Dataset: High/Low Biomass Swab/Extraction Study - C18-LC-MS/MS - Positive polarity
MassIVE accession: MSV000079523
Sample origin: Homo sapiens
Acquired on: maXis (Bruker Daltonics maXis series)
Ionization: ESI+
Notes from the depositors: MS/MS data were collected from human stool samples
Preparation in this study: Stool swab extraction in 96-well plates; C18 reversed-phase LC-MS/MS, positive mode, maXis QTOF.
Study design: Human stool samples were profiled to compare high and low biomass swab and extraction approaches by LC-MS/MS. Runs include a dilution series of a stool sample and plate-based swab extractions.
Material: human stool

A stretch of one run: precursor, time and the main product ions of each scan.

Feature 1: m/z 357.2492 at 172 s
mz=111.0459 int=13; mz=112.0859 int=54; mz=143.1043 int=12; mz=149.0671 int=13; mz=155.0513 int=12;
mz=163.0752 int=12; mz=181.1311 int=13; mz=183.0961 int=19; mz=203.1411 int=12; mz=257.0977 int=14;
mz=277.0936 int=12; mz=340.2119 int=14; mz=355.1707 int=23; mz=357.2485 int=100

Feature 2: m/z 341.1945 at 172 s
mz=105.0337 int=36; mz=135.1216 int=29; mz=163.0781 int=56; mz=165.9179 int=28; mz=167.1192 int=28;
mz=181.0520 int=58; mz=221.1343 int=30; mz=223.1315 int=52; mz=237.1704 int=29; mz=238.0775 int=29;
mz=262.0885 int=29; mz=307.7462 int=31; mz=339.1872 int=51; mz=341.1937 int=100

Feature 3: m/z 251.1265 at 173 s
mz=93.0722 int=9; mz=105.0694 int=9; mz=124.0919 int=9; mz=125.0928 int=9; mz=131.0527 int=9;
mz=172.9411 int=9; mz=177.0889 int=9; mz=177.1286 int=9; mz=188.0709 int=12; mz=191.2406 int=8;
mz=206.1160 int=8; mz=222.1259 int=9; mz=243.1290 int=10; mz=251.1284 int=100

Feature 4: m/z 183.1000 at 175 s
mz=133.0556 int=62; mz=136.0707 int=31; mz=140.0678 int=31; mz=150.0591 int=28; mz=159.9677 int=40;
mz=160.0750 int=32; mz=165.0884 int=39; mz=166.0878 int=28; mz=167.0363 int=28; mz=168.0760 int=30;
mz=173.0509 int=32; mz=177.9843 int=34; mz=180.0740 int=59; mz=183.0987 int=100

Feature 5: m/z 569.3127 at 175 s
mz=181.0483 int=3; mz=238.0794 int=3; mz=249.1102 int=13; mz=251.1339 int=3; mz=267.1192 int=6;
mz=267.1612 int=3; mz=268.1181 int=3; mz=307.1110 int=8; mz=309.1288 int=5; mz=311.1399 int=4;
mz=323.1447 int=4; mz=325.1613 int=4; mz=325.2024 int=4; mz=569.3143 int=100

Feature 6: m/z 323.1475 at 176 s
mz=109.0642 int=24; mz=143.0221 int=17; mz=165.0978 int=18; mz=181.0517 int=26; mz=222.1050 int=19;
mz=229.0728 int=20; mz=245.1687 int=19; mz=275.0809 int=27; mz=305.1316 int=18; mz=305.1754 int=32;
mz=307.1553 int=20; mz=314.1523 int=30; mz=321.1313 int=34; mz=323.1469 int=100

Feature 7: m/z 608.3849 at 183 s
mz=123.1260 int=10; mz=133.0853 int=14; mz=181.0466 int=17; mz=243.0763 int=10; mz=267.1570 int=100;
mz=268.1602 int=12; mz=349.1581 int=21; mz=365.1967 int=19; mz=367.1706 int=28; mz=367.2091 int=12;
mz=368.2316 int=10; mz=523.5652 int=11; mz=591.3579 int=31; mz=608.3885 int=25

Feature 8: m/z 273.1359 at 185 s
mz=107.0865 int=30; mz=141.0698 int=17; mz=151.0677 int=48; mz=188.0845 int=18; mz=209.0464 int=17;
mz=221.1138 int=21; mz=227.1100 int=28; mz=237.1154 int=17; mz=237.1468 int=21; mz=243.1198 int=18;
mz=245.0723 int=25; mz=262.1659 int=17; mz=264.1309 int=31; mz=273.1374 int=100

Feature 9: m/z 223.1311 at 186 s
mz=120.8423 int=9; mz=131.0345 int=9; mz=147.0784 int=9; mz=159.1155 int=10; mz=169.0606 int=24;
mz=171.1158 int=9; mz=179.0700 int=12; mz=183.0878 int=9; mz=189.0867 int=14; mz=202.1025 int=10;
mz=203.0647 int=11; mz=205.1254 int=13; mz=210.0998 int=10; mz=223.1300 int=100

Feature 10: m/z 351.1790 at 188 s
mz=113.0916 int=17; mz=129.0303 int=13; mz=133.1046 int=13; mz=183.1014 int=14; mz=193.8144 int=14;
mz=197.1222 int=19; mz=215.0930 int=21; mz=257.1678 int=15; mz=276.1261 int=18; mz=285.1437 int=15;
mz=315.1758 int=13; mz=349.1657 int=30; mz=349.1926 int=25; mz=351.1774 int=100

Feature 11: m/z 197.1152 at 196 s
mz=99.0820 int=20; mz=137.0954 int=29; mz=138.0352 int=22; mz=139.0039 int=29; mz=141.0521 int=21;
mz=157.0706 int=23; mz=163.0747 int=21; mz=166.0775 int=21; mz=168.0941 int=23; mz=170.0874 int=30;
mz=173.0196 int=22; mz=179.1060 int=32; mz=181.1258 int=23; mz=197.1169 int=100

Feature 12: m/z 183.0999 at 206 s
mz=83.0501 int=15; mz=93.0707 int=14; mz=97.9690 int=22; mz=111.0815 int=14; mz=137.0955 int=20;
mz=137.1355 int=21; mz=141.9576 int=21; mz=143.0722 int=14; mz=155.1059 int=23; mz=159.9668 int=23;
mz=160.0587 int=14; mz=165.0936 int=18; mz=169.0767 int=20; mz=183.0992 int=100

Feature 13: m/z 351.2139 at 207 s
mz=95.0510 int=9; mz=163.1103 int=8; mz=235.0946 int=6; mz=246.0969 int=10; mz=247.0911 int=8;
mz=259.1644 int=7; mz=279.1593 int=6; mz=293.1354 int=6; mz=317.1751 int=7; mz=333.2046 int=9;
mz=335.2271 int=8; mz=349.1670 int=10; mz=349.1982 int=11; mz=351.2147 int=100

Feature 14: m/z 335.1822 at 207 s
mz=93.0669 int=8; mz=99.0422 int=7; mz=103.0655 int=8; mz=109.0997 int=8; mz=124.0255 int=7;
mz=125.0943 int=9; mz=160.9919 int=9; mz=163.0316 int=7; mz=172.0890 int=7; mz=230.0660 int=7;
mz=285.0586 int=8; mz=295.0949 int=7; mz=333.1652 int=8; mz=335.1827 int=100

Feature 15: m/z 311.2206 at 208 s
mz=95.0522 int=40; mz=123.0465 int=33; mz=123.1191 int=53; mz=127.1109 int=50; mz=143.1064 int=61;
mz=155.1031 int=59; mz=167.1038 int=58; mz=199.0922 int=43; mz=230.0707 int=36; mz=257.1900 int=32;
mz=293.1765 int=40; mz=293.2186 int=33; mz=309.2046 int=32; mz=311.2163 int=100

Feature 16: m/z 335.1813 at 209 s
mz=99.0424 int=11; mz=105.0355 int=13; mz=133.0816 int=13; mz=178.9989 int=11; mz=209.1181 int=10;
mz=221.0869 int=10; mz=230.0683 int=29; mz=235.0988 int=10; mz=267.0502 int=12; mz=299.1820 int=10;
mz=305.1506 int=19; mz=313.1090 int=13; mz=333.1769 int=9; mz=335.1826 int=100

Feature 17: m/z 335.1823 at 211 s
mz=127.0820 int=9; mz=139.1142 int=8; mz=155.1033 int=8; mz=189.1309 int=8; mz=208.9897 int=9;
mz=211.0577 int=9; mz=219.1020 int=9; mz=228.0767 int=8; mz=229.1085 int=8; mz=230.0697 int=21;
mz=237.1428 int=9; mz=248.0849 int=9; mz=313.1163 int=14; mz=335.1828 int=100

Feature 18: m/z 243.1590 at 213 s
mz=101.0610 int=60; mz=115.0751 int=55; mz=119.0849 int=72; mz=151.1071 int=52; mz=166.1382 int=54;
mz=171.1188 int=54; mz=179.1463 int=56; mz=198.1482 int=67; mz=207.1339 int=76; mz=209.1502 int=76;
mz=214.0897 int=57; mz=225.1430 int=100; mz=227.1221 int=88; mz=243.1591 int=55

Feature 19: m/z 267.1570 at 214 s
mz=93.0726 int=11; mz=97.1011 int=9; mz=172.0742 int=9; mz=173.1059 int=8; mz=174.0620 int=8;
mz=186.1147 int=13; mz=191.0565 int=9; mz=225.0452 int=9; mz=227.0420 int=8; mz=231.1073 int=9;
mz=236.0840 int=8; mz=248.1307 int=15; mz=265.1476 int=11; mz=267.1569 int=100

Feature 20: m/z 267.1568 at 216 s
mz=99.0385 int=7; mz=105.0735 int=13; mz=109.0644 int=11; mz=163.1153 int=7; mz=201.0919 int=8;
mz=209.1123 int=7; mz=223.0989 int=10; mz=236.0965 int=14; mz=245.1077 int=8; mz=249.1421 int=9;
mz=250.1526 int=10; mz=251.1678 int=8; mz=261.1077 int=9; mz=267.1568 int=100

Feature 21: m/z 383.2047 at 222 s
mz=95.0487 int=40; mz=123.0417 int=33; mz=149.0964 int=39; mz=155.1033 int=38; mz=169.0544 int=41;
mz=183.1026 int=44; mz=185.0877 int=32; mz=197.0594 int=34; mz=211.0981 int=46; mz=305.1638 int=33;
mz=366.2321 int=43; mz=381.1905 int=58; mz=381.2260 int=52; mz=383.2024 int=100

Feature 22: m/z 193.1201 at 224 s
mz=84.0442 int=23; mz=97.0619 int=20; mz=109.1018 int=19; mz=129.0439 int=19; mz=133.0335 int=19;
mz=162.0253 int=20; mz=165.0739 int=23; mz=168.8657 int=19; mz=172.0950 int=23; mz=180.0966 int=20;
mz=180.1393 int=23; mz=181.0628 int=20; mz=181.0722 int=24; mz=193.1189 int=100

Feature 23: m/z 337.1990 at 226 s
mz=85.0679 int=9; mz=122.1022 int=9; mz=149.0597 int=10; mz=156.9883 int=10; mz=161.0650 int=10;
mz=177.0545 int=9; mz=221.1519 int=15; mz=223.0827 int=13; mz=266.0979 int=10; mz=292.2171 int=10;
mz=293.0980 int=12; mz=335.1829 int=27; mz=335.2317 int=12; mz=337.1973 int=100

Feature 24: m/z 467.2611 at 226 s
mz=125.0616 int=13; mz=133.0854 int=13; mz=195.1036 int=11; mz=207.1018 int=12; mz=209.1440 int=12;
mz=233.0712 int=11; mz=249.1448 int=10; mz=365.1948 int=11; mz=385.7030 int=10; mz=448.2133 int=10;
mz=449.2084 int=13; mz=449.2480 int=25; mz=465.2471 int=57; mz=467.2607 int=100

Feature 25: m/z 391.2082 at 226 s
mz=98.0674 int=14; mz=153.0918 int=23; mz=203.0900 int=18; mz=213.1104 int=16; mz=227.1254 int=18;
mz=247.1288 int=17; mz=279.1458 int=27; mz=331.1888 int=18; mz=333.1734 int=19; mz=353.2799 int=15;
mz=371.3452 int=17; mz=389.1991 int=17; mz=389.2511 int=76; mz=391.2079 int=100

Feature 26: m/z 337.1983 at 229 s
mz=99.0424 int=14; mz=149.0912 int=14; mz=165.0891 int=11; mz=195.0975 int=11; mz=203.1212 int=9;
mz=211.0923 int=10; mz=237.1091 int=10; mz=238.1235 int=10; mz=253.1029 int=13; mz=257.1168 int=10;
mz=291.1500 int=10; mz=320.1870 int=12; mz=335.1800 int=26; mz=337.1978 int=100

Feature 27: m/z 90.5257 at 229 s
mz=79.0173 int=100; mz=87.0062 int=27; mz=88.0217 int=54; mz=88.1449 int=26; mz=90.5260 int=39

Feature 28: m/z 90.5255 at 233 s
mz=79.0180 int=68; mz=79.9290 int=23; mz=88.0226 int=100

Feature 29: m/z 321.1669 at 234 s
mz=99.0799 int=20; mz=123.0817 int=20; mz=127.0415 int=17; mz=193.0963 int=17; mz=204.0698 int=21;
mz=241.1178 int=20; mz=269.1844 int=20; mz=273.0769 int=17; mz=277.1032 int=20; mz=285.1452 int=20;
mz=290.2108 int=19; mz=291.0896 int=20; mz=319.1467 int=20; mz=321.1681 int=100

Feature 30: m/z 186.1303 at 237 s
mz=97.0971 int=16; mz=99.0443 int=22; mz=99.0621 int=30; mz=107.0875 int=17; mz=127.0946 int=30;
mz=145.1063 int=49; mz=163.1158 int=100; mz=163.1363 int=15; mz=164.0713 int=16; mz=167.1113 int=19;
mz=174.0645 int=17; mz=181.1247 int=25; mz=184.0130 int=16; mz=186.1311 int=74

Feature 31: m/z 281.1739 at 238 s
mz=79.0587 int=22; mz=127.1101 int=30; mz=136.0776 int=22; mz=147.0432 int=49; mz=153.0204 int=28;
mz=185.0961 int=22; mz=197.0818 int=24; mz=205.0838 int=30; mz=263.1627 int=60; mz=263.2026 int=23;
mz=264.1285 int=23; mz=265.1419 int=27; mz=271.1525 int=22; mz=281.1700 int=100

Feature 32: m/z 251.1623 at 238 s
mz=95.0833 int=16; mz=123.1149 int=10; mz=125.0983 int=13; mz=127.0461 int=12; mz=127.1178 int=11;
mz=175.1101 int=13; mz=193.1202 int=13; mz=222.1092 int=19; mz=229.1106 int=11; mz=230.1139 int=10;
mz=231.0981 int=10; mz=235.1342 int=10; mz=241.1087 int=17; mz=251.1623 int=100

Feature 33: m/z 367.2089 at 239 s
mz=139.1141 int=23; mz=141.0894 int=23; mz=149.0616 int=27; mz=149.0840 int=21; mz=183.0995 int=35;
mz=195.0977 int=31; mz=211.0982 int=55; mz=261.1075 int=24; mz=267.1553 int=21; mz=301.1480 int=25;
mz=365.1336 int=31; mz=365.1951 int=38; mz=365.2232 int=26; mz=367.2086 int=100

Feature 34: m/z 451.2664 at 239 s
mz=97.0684 int=7; mz=125.0934 int=7; mz=183.1011 int=8; mz=223.0898 int=13; mz=241.0871 int=9;
mz=245.1387 int=8; mz=393.2298 int=15; mz=415.2295 int=9; mz=419.3296 int=7; mz=433.2491 int=10;
mz=449.2141 int=10; mz=449.2492 int=51; mz=449.2946 int=9; mz=451.2658 int=100

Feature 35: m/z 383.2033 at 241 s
mz=123.0774 int=31; mz=147.1170 int=37; mz=160.9893 int=31; mz=244.0940 int=39; mz=259.1317 int=38;
mz=295.0825 int=35; mz=323.0771 int=37; mz=349.2368 int=34; mz=351.2206 int=48; mz=367.1772 int=31;
mz=368.3095 int=32; mz=381.1844 int=72; mz=381.2227 int=100; mz=383.2026 int=45

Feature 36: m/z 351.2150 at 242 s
mz=97.0658 int=6; mz=111.0794 int=5; mz=127.0752 int=6; mz=151.1131 int=6; mz=153.0869 int=8;
mz=177.0519 int=6; mz=184.0752 int=6; mz=247.1007 int=6; mz=252.0981 int=6; mz=293.1795 int=11;
mz=315.1865 int=6; mz=333.2026 int=7; mz=349.2009 int=10; mz=351.2149 int=100

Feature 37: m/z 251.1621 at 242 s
mz=82.0637 int=20; mz=135.1030 int=19; mz=135.1215 int=20; mz=149.0768 int=24; mz=149.1277 int=20;
mz=175.0391 int=20; mz=202.0685 int=21; mz=206.1217 int=19; mz=223.0424 int=21; mz=226.0215 int=20;
mz=232.1482 int=21; mz=233.0912 int=19; mz=249.1132 int=21; mz=251.1635 int=100

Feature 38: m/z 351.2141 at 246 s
mz=111.0794 int=13; mz=114.0923 int=29; mz=119.0880 int=13; mz=139.0743 int=15; mz=149.0974 int=14;
mz=165.0907 int=14; mz=191.0717 int=11; mz=205.1169 int=11; mz=209.1172 int=18; mz=277.2214 int=12;
mz=333.2063 int=17; mz=349.1933 int=24; mz=349.2407 int=10; mz=351.2152 int=100

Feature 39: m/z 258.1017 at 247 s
mz=105.0333 int=24; mz=106.0388 int=8; mz=160.9905 int=15; mz=163.0761 int=25; mz=164.0790 int=29;
mz=165.0809 int=5; mz=179.0022 int=7; mz=187.0055 int=5; mz=191.0581 int=5; mz=197.0139 int=14;
mz=219.1109 int=4; mz=239.1342 int=5; mz=240.1293 int=3; mz=258.1019 int=100

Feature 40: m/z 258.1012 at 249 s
mz=105.0334 int=29; mz=160.9926 int=20; mz=163.0732 int=32; mz=164.0784 int=27; mz=173.0484 int=12;
mz=179.0009 int=12; mz=186.1120 int=11; mz=191.0572 int=16; mz=198.0165 int=10; mz=228.1037 int=10;
mz=239.1275 int=23; mz=240.1322 int=15; mz=245.1264 int=10; mz=258.1009 int=100

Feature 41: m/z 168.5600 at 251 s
mz=105.0337 int=100; mz=106.0406 int=8; mz=107.0185 int=8; mz=110.0696 int=7; mz=115.0085 int=20;
mz=118.0458 int=8; mz=126.0687 int=9; mz=126.9879 int=9; mz=139.0417 int=8; mz=141.1279 int=10;
mz=151.1107 int=7; mz=157.0528 int=44; mz=157.9739 int=7; mz=166.0565 int=39

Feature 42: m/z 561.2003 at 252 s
mz=127.0752 int=7; mz=160.9904 int=17; mz=179.0022 int=12; mz=197.0113 int=12; mz=261.1099 int=17;
mz=295.0857 int=21; mz=321.1647 int=10; mz=323.0788 int=100; mz=323.1851 int=9; mz=324.0840 int=13;
mz=325.2052 int=9; mz=341.0928 int=24; mz=515.1880 int=16; mz=561.1921 int=7

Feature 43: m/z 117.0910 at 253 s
mz=116.0925 int=83; mz=116.1182 int=100; mz=117.0911 int=82

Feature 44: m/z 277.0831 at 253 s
mz=95.0858 int=39; mz=123.1105 int=33; mz=135.1154 int=37; mz=171.0949 int=36; mz=171.1391 int=37;
mz=177.1206 int=34; mz=179.0681 int=32; mz=181.1199 int=35; mz=216.9705 int=35; mz=225.0959 int=34;
mz=226.1142 int=33; mz=229.0836 int=34; mz=258.0956 int=34; mz=277.0861 int=100

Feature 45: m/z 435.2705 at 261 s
mz=107.0926 int=12; mz=131.1005 int=12; mz=209.1196 int=13; mz=235.1339 int=26; mz=285.1203 int=13;
mz=293.1345 int=11; mz=317.1339 int=13; mz=361.1599 int=12; mz=377.1573 int=28; mz=377.2304 int=11;
mz=418.2255 int=11; mz=433.2192 int=36; mz=433.2596 int=29; mz=435.2701 int=100

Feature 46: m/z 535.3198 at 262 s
mz=143.1128 int=11; mz=146.0971 int=10; mz=179.0868 int=11; mz=261.1091 int=20; mz=297.1273 int=13;
mz=323.1881 int=12; mz=335.1917 int=10; mz=369.2013 int=12; mz=499.3273 int=10; mz=503.2668 int=10;
mz=517.3033 int=13; mz=519.3295 int=10; mz=533.3020 int=27; mz=535.3223 int=100

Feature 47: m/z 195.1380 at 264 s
mz=81.0698 int=36; mz=93.0687 int=32; mz=94.0881 int=32; mz=124.1236 int=42; mz=128.0138 int=32;
mz=130.0622 int=39; mz=131.0846 int=37; mz=149.1327 int=65; mz=150.1322 int=41; mz=152.0579 int=35;
mz=152.1192 int=33; mz=177.1284 int=49; mz=185.0999 int=71; mz=195.1357 int=100

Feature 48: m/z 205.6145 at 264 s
mz=109.1080 int=23; mz=124.0546 int=26; mz=139.9831 int=37; mz=143.0505 int=24; mz=155.0686 int=23;
mz=163.1026 int=23; mz=163.9747 int=25; mz=170.1003 int=25; mz=176.0947 int=73; mz=185.0990 int=91;
mz=186.1076 int=25; mz=187.0679 int=34; mz=194.1081 int=100; mz=203.1114 int=94

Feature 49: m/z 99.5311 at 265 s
mz=87.0006 int=41; mz=88.0241 int=100; mz=88.0609 int=7; mz=97.0286 int=15

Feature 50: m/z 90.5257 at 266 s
mz=79.0181 int=53; mz=79.2037 int=20; mz=79.3489 int=22; mz=79.7585 int=26; mz=81.5214 int=46;
mz=88.0234 int=100

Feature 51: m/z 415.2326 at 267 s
mz=95.0846 int=79; mz=125.0969 int=70; mz=133.1006 int=63; mz=209.1469 int=88; mz=228.1287 int=57;
mz=233.2004 int=55; mz=261.1080 int=61; mz=289.1562 int=70; mz=355.1799 int=62; mz=379.2480 int=89;
mz=381.2222 int=66; mz=395.2549 int=73; mz=397.2554 int=100; mz=413.2673 int=64

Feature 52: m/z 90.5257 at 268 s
mz=79.0160 int=62; mz=88.0221 int=100; mz=90.5238 int=59

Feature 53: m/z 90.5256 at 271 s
mz=79.0206 int=27; mz=79.0746 int=7; mz=88.0227 int=100

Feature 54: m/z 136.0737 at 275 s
mz=81.0726 int=45; mz=95.0452 int=33; mz=105.0694 int=30; mz=109.1018 int=49; mz=111.0878 int=27;
mz=111.9444 int=45; mz=124.0521 int=46; mz=133.0358 int=40; mz=136.0733 int=100

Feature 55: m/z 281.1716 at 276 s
mz=111.0437 int=13; mz=111.0856 int=14; mz=121.0696 int=17; mz=135.1229 int=17; mz=144.0511 int=19;
mz=163.1457 int=25; mz=194.0386 int=13; mz=197.1556 int=17; mz=202.1363 int=16; mz=209.1166 int=14;
mz=214.1100 int=19; mz=230.1169 int=18; mz=253.0839 int=15; mz=281.1732 int=100

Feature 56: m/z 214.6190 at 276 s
mz=121.1024 int=72; mz=131.9350 int=49; mz=149.1299 int=46; mz=151.1448 int=50; mz=164.0714 int=59;
mz=177.0968 int=49; mz=177.1320 int=54; mz=178.1063 int=54; mz=194.1106 int=47; mz=194.2159 int=54;
mz=195.1348 int=65; mz=196.1436 int=60; mz=202.0966 int=49; mz=203.1136 int=100

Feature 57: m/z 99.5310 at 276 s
mz=77.9980 int=40; mz=88.0224 int=46; mz=89.0187 int=28; mz=96.0051 int=3; mz=97.0303 int=100

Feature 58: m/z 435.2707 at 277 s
mz=85.0643 int=6; mz=101.0649 int=7; mz=183.1188 int=6; mz=227.1348 int=9; mz=235.0917 int=10;
mz=249.1473 int=10; mz=267.8717 int=8; mz=295.1905 int=9; mz=308.1577 int=7; mz=332.2207 int=7;
mz=404.2691 int=7; mz=433.2175 int=11; mz=433.2528 int=30; mz=435.2730 int=100

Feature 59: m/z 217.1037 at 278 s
mz=152.1462 int=17; mz=169.0543 int=17; mz=178.0868 int=19; mz=184.0967 int=23; mz=188.1190 int=16;
mz=191.0784 int=16; mz=192.9877 int=18; mz=196.0864 int=21; mz=202.1004 int=17; mz=204.1113 int=19;
mz=204.1397 int=21; mz=206.0931 int=17; mz=215.1265 int=33; mz=217.1029 int=100

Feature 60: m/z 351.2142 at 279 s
mz=107.0823 int=8; mz=124.0831 int=8; mz=139.1142 int=8; mz=141.0957 int=10; mz=203.1157 int=9;
mz=210.0682 int=8; mz=221.1107 int=8; mz=237.1612 int=8; mz=272.1286 int=9; mz=277.2195 int=8;
mz=294.2158 int=10; mz=340.1349 int=8; mz=349.2030 int=18; mz=351.2131 int=100

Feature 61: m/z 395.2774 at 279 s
mz=121.1004 int=65; mz=147.1158 int=64; mz=189.1240 int=50; mz=207.1500 int=49; mz=207.1764 int=33;
mz=251.1300 int=33; mz=295.2231 int=75; mz=331.1384 int=34; mz=349.1629 int=42; mz=377.2305 int=43;
mz=377.2680 int=100; mz=378.2748 int=43; mz=393.2224 int=45; mz=395.2749 int=61

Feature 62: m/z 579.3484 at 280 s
mz=249.1472 int=20; mz=261.1453 int=15; mz=265.1352 int=18; mz=267.1556 int=16; mz=274.1363 int=13;
mz=293.1758 int=13; mz=343.1494 int=16; mz=422.2296 int=14; mz=461.2552 int=14; mz=561.2715 int=14;
mz=561.3439 int=14; mz=577.3351 int=83; mz=577.3811 int=30; mz=579.3485 int=100

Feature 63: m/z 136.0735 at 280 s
mz=106.0090 int=25; mz=117.0414 int=34; mz=117.0693 int=23; mz=119.0828 int=12; mz=126.0799 int=26;
mz=136.0739 int=100

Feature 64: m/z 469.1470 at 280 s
mz=97.0962 int=3; mz=161.1264 int=3; mz=184.1014 int=2; mz=233.0759 int=3; mz=261.1126 int=5;
mz=299.1607 int=3; mz=341.1587 int=3; mz=426.9859 int=2; mz=435.2727 int=2; mz=451.2851 int=3;
mz=451.3323 int=2; mz=466.2367 int=3; mz=467.2557 int=3; mz=469.1471 int=100

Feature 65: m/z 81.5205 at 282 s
mz=79.0173 int=100

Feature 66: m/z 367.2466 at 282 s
mz=95.0858 int=64; mz=121.0709 int=40; mz=123.0472 int=37; mz=149.0937 int=37; mz=172.9358 int=41;
mz=173.1267 int=37; mz=199.1090 int=45; mz=275.1980 int=41; mz=276.2030 int=44; mz=309.1637 int=40;
mz=349.2361 int=88; mz=365.1334 int=100; mz=365.1925 int=70; mz=367.2485 int=61

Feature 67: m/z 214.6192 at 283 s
mz=83.0826 int=63; mz=134.0466 int=58; mz=145.0646 int=57; mz=147.0879 int=54; mz=166.0663 int=57;
mz=170.0976 int=52; mz=176.1033 int=69; mz=184.0966 int=90; mz=185.1042 int=100; mz=195.1355 int=82;
mz=197.1527 int=60; mz=203.0757 int=53; mz=204.1084 int=62; mz=213.1060 int=56

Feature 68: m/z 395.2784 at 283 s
mz=107.0852 int=61; mz=125.0949 int=61; mz=183.1483 int=46; mz=211.1672 int=50; mz=221.1524 int=100;
mz=268.1417 int=52; mz=275.2068 int=52; mz=277.2103 int=45; mz=295.2281 int=95; mz=377.2279 int=47;
mz=377.2650 int=63; mz=378.2385 int=47; mz=393.2076 int=55; mz=393.2338 int=62

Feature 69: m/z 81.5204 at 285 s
mz=79.0181 int=100; mz=79.2479 int=20; mz=79.5190 int=56

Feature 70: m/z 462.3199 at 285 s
mz=125.0994 int=9; mz=180.0804 int=9; mz=195.0989 int=11; mz=237.0769 int=11; mz=261.1047 int=10;
mz=267.1578 int=9; mz=270.0562 int=10; mz=272.2006 int=10; mz=290.2115 int=100; mz=291.2149 int=12;
mz=292.2136 int=10; mz=399.2358 int=9; mz=445.2508 int=11; mz=462.3217 int=40

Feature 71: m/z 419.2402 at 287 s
mz=92.1198 int=10; mz=95.0490 int=8; mz=106.0294 int=8; mz=209.0841 int=8; mz=212.1329 int=8;
mz=228.1367 int=10; mz=261.1044 int=9; mz=274.1526 int=8; mz=295.0278 int=8; mz=319.1113 int=9;
mz=323.0265 int=10; mz=350.1852 int=8; mz=382.2359 int=9; mz=419.2420 int=100

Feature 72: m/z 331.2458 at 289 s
mz=125.0955 int=100; mz=139.1099 int=50; mz=149.0618 int=81; mz=155.1040 int=49; mz=165.0560 int=86;
mz=171.1010 int=91; mz=199.1046 int=54; mz=215.1236 int=51; mz=250.1918 int=50; mz=277.2144 int=56;
mz=279.1940 int=100; mz=296.1900 int=55; mz=297.2040 int=81; mz=313.2274 int=56

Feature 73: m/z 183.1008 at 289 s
mz=92.0530 int=69; mz=98.9692 int=41; mz=125.0594 int=53; mz=141.9601 int=41; mz=143.9991 int=41;
mz=151.0707 int=64; mz=155.0339 int=43; mz=159.9692 int=41; mz=162.0632 int=64; mz=165.0944 int=65;
mz=167.0337 int=59; mz=172.0871 int=42; mz=180.0912 int=72; mz=183.0975 int=100

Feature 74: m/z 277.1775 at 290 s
mz=125.0639 int=9; mz=137.1350 int=8; mz=152.0591 int=8; mz=166.0510 int=8; mz=184.0940 int=8;
mz=193.0816 int=8; mz=203.1082 int=8; mz=212.0900 int=8; mz=220.1302 int=8; mz=240.0017 int=8;
mz=240.1188 int=8; mz=258.1092 int=8; mz=259.2155 int=9; mz=277.1783 int=100

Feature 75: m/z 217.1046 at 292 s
mz=87.0822 int=18; mz=99.0788 int=18; mz=116.9811 int=19; mz=139.0461 int=19; mz=163.0969 int=22;
mz=165.0815 int=18; mz=172.0950 int=18; mz=173.0901 int=19; mz=181.0851 int=19; mz=189.1594 int=18;
mz=195.1147 int=18; mz=196.1074 int=19; mz=198.0444 int=19; mz=217.1050 int=100

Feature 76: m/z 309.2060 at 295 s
mz=85.0661 int=53; mz=123.0774 int=76; mz=127.0768 int=84; mz=135.0822 int=100; mz=137.0616 int=50;
mz=169.1241 int=47; mz=177.1221 int=47; mz=185.0988 int=80; mz=259.1354 int=62; mz=269.1402 int=51;
mz=275.1623 int=53; mz=275.1982 int=77; mz=290.3609 int=50; mz=291.1955 int=79

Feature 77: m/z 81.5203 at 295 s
mz=79.0185 int=100

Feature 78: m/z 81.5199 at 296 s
mz=79.0188 int=100; mz=79.5189 int=37

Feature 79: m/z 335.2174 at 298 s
mz=127.1150 int=17; mz=133.0907 int=20; mz=153.0918 int=24; mz=157.1278 int=14; mz=167.1416 int=16;
mz=206.1073 int=14; mz=237.1549 int=14; mz=238.1541 int=18; mz=276.1014 int=14; mz=315.1457 int=16;
mz=319.1822 int=16; mz=333.2060 int=44; mz=333.2579 int=19; mz=335.2190 int=100

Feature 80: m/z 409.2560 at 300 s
mz=121.1025 int=30; mz=153.1312 int=21; mz=167.1083 int=21; mz=203.1524 int=25; mz=205.1266 int=18;
mz=206.1559 int=18; mz=294.1542 int=20; mz=307.1641 int=18; mz=337.1711 int=21; mz=351.1866 int=29;
mz=366.6553 int=23; mz=392.2042 int=20; mz=407.2373 int=30; mz=409.2543 int=100

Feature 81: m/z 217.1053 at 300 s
mz=105.0347 int=27; mz=109.1080 int=15; mz=129.0936 int=16; mz=140.0043 int=16; mz=147.0784 int=17;
mz=174.8445 int=14; mz=177.2265 int=15; mz=184.0239 int=15; mz=184.0936 int=14; mz=185.0989 int=15;
mz=186.1073 int=22; mz=193.0429 int=17; mz=214.0926 int=15; mz=217.1076 int=100

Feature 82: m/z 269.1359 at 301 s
mz=99.1136 int=9; mz=139.1187 int=11; mz=159.1229 int=11; mz=172.1393 int=9; mz=226.0991 int=9;
mz=227.0898 int=10; mz=228.0976 int=10; mz=240.1002 int=16; mz=248.1116 int=10; mz=250.1509 int=10;
mz=251.2014 int=12; mz=259.1258 int=9; mz=261.8148 int=10; mz=269.1361 int=100

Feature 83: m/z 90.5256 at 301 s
mz=79.0203 int=69; mz=87.0043 int=71; mz=88.0235 int=81; mz=88.5260 int=100; mz=90.5238 int=52

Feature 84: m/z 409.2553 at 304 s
mz=109.1017 int=9; mz=111.1145 int=8; mz=145.0407 int=9; mz=149.0646 int=7; mz=227.0729 int=7;
mz=239.1462 int=8; mz=246.0579 int=8; mz=288.2137 int=9; mz=288.3427 int=8; mz=322.1979 int=7;
mz=351.1727 int=8; mz=393.7215 int=8; mz=407.2400 int=13; mz=409.2545 int=100

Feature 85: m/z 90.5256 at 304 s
mz=79.0163 int=91; mz=79.0781 int=6; mz=87.0024 int=24; mz=88.0213 int=100

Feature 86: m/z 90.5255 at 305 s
mz=79.0202 int=69; mz=88.0241 int=100; mz=89.0224 int=48

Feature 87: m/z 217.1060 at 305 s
mz=105.0347 int=31; mz=128.9941 int=16; mz=136.8231 int=14; mz=137.0581 int=20; mz=141.0578 int=14;
mz=158.0788 int=18; mz=175.0890 int=18; mz=176.1007 int=20; mz=181.0824 int=17; mz=187.0977 int=18;
mz=193.1009 int=24; mz=194.1054 int=20; mz=196.0489 int=16; mz=217.1047 int=100

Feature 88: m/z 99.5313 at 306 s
mz=76.6205 int=5; mz=81.5171 int=44; mz=88.0227 int=100

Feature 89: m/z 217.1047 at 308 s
mz=144.0869 int=29; mz=158.0788 int=31; mz=168.0914 int=36; mz=170.1054 int=33; mz=183.1062 int=30;
mz=184.0962 int=38; mz=186.0916 int=38; mz=188.0481 int=50; mz=195.1091 int=32; mz=200.0752 int=34;
mz=205.0782 int=35; mz=206.0759 int=31; mz=206.1101 int=59; mz=217.1054 int=100

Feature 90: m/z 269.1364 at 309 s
mz=126.0552 int=15; mz=171.1156 int=12; mz=195.1396 int=12; mz=201.0945 int=15; mz=216.0781 int=12;
mz=226.0991 int=14; mz=250.1055 int=14; mz=252.1705 int=14; mz=253.0742 int=14; mz=254.1159 int=14;
mz=257.1166 int=12; mz=260.8537 int=15; mz=267.1596 int=24; mz=269.1358 int=100

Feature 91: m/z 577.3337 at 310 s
mz=143.1100 int=20; mz=168.1146 int=19; mz=189.1333 int=21; mz=193.1174 int=24; mz=209.1583 int=19;
mz=261.1106 int=19; mz=261.1345 int=20; mz=337.1038 int=48; mz=365.1337 int=25; mz=437.2529 int=25;
mz=513.3203 int=22; mz=574.2970 int=30; mz=575.3227 int=46; mz=577.3334 int=100
